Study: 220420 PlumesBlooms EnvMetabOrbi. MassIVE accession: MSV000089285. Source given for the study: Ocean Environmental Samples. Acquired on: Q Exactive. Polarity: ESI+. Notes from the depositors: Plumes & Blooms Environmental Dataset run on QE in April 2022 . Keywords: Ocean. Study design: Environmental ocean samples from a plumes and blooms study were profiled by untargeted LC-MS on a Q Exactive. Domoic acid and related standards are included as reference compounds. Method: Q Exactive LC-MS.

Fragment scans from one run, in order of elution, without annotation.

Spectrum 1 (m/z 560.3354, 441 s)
83.0492  19; 89.0598  27; 95.0495  12; 95.0857  15; 105.0699  12; 109.0650  15; 111.0440  13; 113.0596  11; 127.0389  12; 133.0860  16; 137.0602  11; 486.2964  11; 542.3215  13; 560.3361  100

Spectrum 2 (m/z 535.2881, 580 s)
81.0700  13; 93.0699  17; 95.0856  17; 105.0701  13; 107.0855  12; 109.0647  16; 121.0646  12; 123.0805  18; 131.0856  12; 133.1011  16; 139.0154  16; 145.1013  11; 149.0961  12; 535.2849  100

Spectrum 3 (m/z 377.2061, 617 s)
81.0701  18; 93.0698  13; 95.0857  16; 107.0856  21; 109.1013  14; 119.0856  14; 121.1013  15; 133.1012  14; 147.1168  15; 261.1050  15; 277.1177  13; 289.2498  17; 359.2567  22; 377.2073  100

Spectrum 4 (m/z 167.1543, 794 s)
84.9599  100; 102.9703  16; 120.9809  7; 125.9864  5; 139.1232  3; 143.9968  6; 167.1544  86
